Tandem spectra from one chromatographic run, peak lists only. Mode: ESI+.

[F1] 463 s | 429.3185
429.3175: 100 / 427.2217: 4 / 426.2320: 4 / 420.1795: 4 / 371.1928: 2 / 355.2211: 4 / 340.2346: 4 / 327.0930: 6 / 326.3457: 2 / 325.3309: 5 / 324.3277: 3 / 321.2134: 3 / 303.1960: 11 / 302.1719: 5 / 298.1187: 4 / 292.9243: 4 / 291.0119: 5 / 284.8693: 4 / 266.0881: 5 / 257.1497: 3 / 246.9155: 6 / 186.0751: 3 / 168.9775: 5 / 156.9956: 5 / 149.0169: 4 / 133.0638: 5 / 132.1048: 3 / 131.0058: 5

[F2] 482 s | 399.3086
399.3062: 100 / 397.3722: 9 / 397.3405: 9 / 397.2337: 17 / 391.4699: 5 / 366.4030: 9 / 353.2340: 8 / 352.4088: 13 / 343.1225: 6 / 340.2966: 6 / 331.4076: 6 / 313.6585: 6 / 290.2525: 7 / 286.1151: 9 / 285.1408: 11 / 285.1073: 5 / 254.2820: 5 / 239.2322: 9 / 229.2142: 4 / 229.0036: 7 / 201.8696: 5 / 165.0544: 10 / 149.0920: 7 / 131.0830: 8 / 118.0871: 7 / 118.0309: 10 / 105.0836: 9 / 101.0275: 5

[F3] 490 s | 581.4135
579.3110: 62 / 520.3201: 68 / 491.0029: 58 / 488.9392: 66 / 451.3727: 57 / 447.3146: 100 / 447.2810: 62 / 425.3333: 69 / 405.2853: 58 / 349.2179: 69 / 331.2050: 65 / 313.1904: 73 / 302.7943: 68 / 300.1366: 57 / 289.1867: 79 / 280.1544: 66 / 273.1935: 96 / 264.8894: 61 / 262.1400: 88 / 255.1514: 58 / 234.1797: 60 / 233.1739: 81 / 231.0992: 58 / 215.1499: 94 / 186.1319: 81 / 172.0586: 82 / 157.1025: 77 / 138.0513: 97

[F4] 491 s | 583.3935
583.3887: 100 / 581.3632: 16 / 581.3206: 14 / 528.2819: 16 / 497.0481: 15 / 495.0910: 14 / 488.3290: 19 / 447.2942: 18 / 442.1378: 16 / 414.2311: 14 / 389.2475: 26 / 375.9573: 15 / 343.2629: 14 / 342.1221: 14 / 325.1697: 19 / 293.8472: 14 / 284.8660: 14 / 268.9267: 13 / 259.0948: 17 / 258.7941: 16 / 256.1530: 16 / 254.8946: 17 / 220.1181: 14 / 197.1192: 15 / 194.0223: 14 / 186.1322: 22 / 117.0913: 20 / 115.0737: 15

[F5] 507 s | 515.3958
513.3699: 15 / 512.3434: 12 / 427.2012: 12 / 419.2351: 22 / 407.7346: 13 / 405.2657: 16 / 388.2401: 14 / 386.1825: 12 / 363.1730: 50 / 359.7653: 15 / 351.7639: 16 / 351.2624: 16 / 350.7596: 46 / 350.2527: 100 / 345.2237: 15 / 342.1919: 14 / 331.2104: 16 / 319.8529: 12 / 313.2729: 12 / 313.2013: 13 / 249.1854: 16 / 231.1460: 14 / 223.0476: 27 / 207.1032: 13 / 201.0826: 15 / 179.9332: 14 / 131.0035: 18 / 127.1438: 14

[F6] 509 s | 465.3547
465.3541: 100 / 463.3472: 7 / 444.4520: 6 / 434.9439: 5 / 401.3013: 5 / 389.3531: 7 / 368.3544: 11 / 367.0106: 6 / 361.8306: 5 / 353.2903: 5 / 353.2360: 11 / 331.1835: 7 / 328.3244: 7 / 311.2937: 9 / 287.0172: 7 / 278.0789: 6 / 271.0791: 8 / 256.0509: 6 / 224.1473: 6 / 205.9831: 6 / 193.0459: 5 / 187.1532: 9 / 186.9492: 9 / 184.9529: 10 / 184.8838: 5 / 167.0860: 7 / 146.0109: 6 / 136.0453: 5

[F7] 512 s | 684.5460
682.4304: 14 / 682.0168: 3 / 681.4239: 56 / 681.3420: 3 / 680.4158: 11 / 521.9993: 3 / 365.2341: 3 / 362.1633: 4 / 355.2776: 5 / 354.3558: 3 / 354.2667: 32 / 353.3430: 3 / 353.2663: 100 / 332.8061: 4 / 318.3054: 4 / 285.2383: 3 / 284.2654: 3 / 264.2331: 3 / 243.2772: 3 / 242.2767: 4 / 239.2384: 4 / 219.1691: 3 / 196.0682: 3 / 170.1656: 3 / 163.0735: 3 / 158.0233: 3 / 111.1183: 3 / 104.9920: 4

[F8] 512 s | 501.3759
501.3753: 100 / 498.2581: 10 / 465.3661: 11 / 463.2801: 8 / 457.2814: 9 / 451.0180: 12 / 443.2164: 9 / 414.2267: 9 / 340.1794: 8 / 283.2620: 10 / 241.0653: 7 / 240.1803: 12 / 223.0622: 9 / 222.0509: 8 / 221.0431: 29 / 199.1140: 8 / 195.0590: 13 / 172.0300: 8 / 170.0982: 11 / 169.0885: 11 / 150.0596: 10 / 142.0790: 14 / 123.0439: 7 / 121.0258: 9 / 77.0775: 9

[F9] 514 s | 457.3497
457.3505: 100 / 455.2879: 4 / 451.3390: 3 / 383.1099: 4 / 367.1819: 5 / 359.1959: 3 / 341.3353: 6 / 333.2886: 4 / 298.9497: 3 / 298.1700: 3 / 294.1502: 9 / 277.2109: 6 / 275.9051: 7 / 151.0133: 9 / 123.1145: 6 / 121.0980: 5

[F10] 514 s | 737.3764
684.4799: 9 / 681.4753: 15 / 681.4276: 14 / 680.4966: 8 / 680.4259: 44 / 680.2944: 8 / 679.4150: 100 / 679.3354: 8 / 678.2686: 11 / 653.0355: 10 / 595.3151: 8 / 534.3392: 9 / 506.6936: 9 / 465.3448: 8 / 397.1465: 11 / 373.0063: 9 / 312.0517: 9 / 311.3287: 8 / 277.9992: 9 / 267.1234: 11 / 255.0499: 10 / 254.1490: 14 / 248.9248: 12 / 229.0608: 8 / 226.1637: 8 / 184.0684: 8 / 137.1070: 9 / 80.9488: 11

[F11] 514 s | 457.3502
457.3502: 100 / 455.3133: 5 / 439.3245: 4 / 415.2671: 4 / 413.1915: 4 / 398.2526: 4 / 378.1920: 5 / 361.7964: 4 / 355.2058: 4 / 337.1357: 6 / 316.1844: 6 / 301.1328: 5 / 214.1888: 4 / 202.1070: 4 / 176.0687: 5 / 150.9693: 7 / 123.0461: 8 / 81.0705: 6

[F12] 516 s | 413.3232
413.3216: 100 / 411.3790: 4 / 397.2890: 4 / 373.1943: 5 / 365.4506: 4 / 358.2469: 3 / 357.1566: 3 / 337.0808: 6 / 333.2195: 3 / 303.9750: 4 / 301.1393: 4 / 298.9530: 5 / 272.9445: 4 / 251.0526: 4 / 227.1272: 4 / 211.7721: 5 / 183.0610: 5 / 172.0586: 11 / 162.0773: 6 / 153.0551: 5 / 143.1044: 4 / 123.0681: 6 / 102.0531: 6 / 95.0814: 6 / 79.0534: 6

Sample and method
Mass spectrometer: maXis
Run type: blank
Dataset: CF Strains Todd Hewitt Agar
Tags: Cystic fibrosis, bacterial isolates
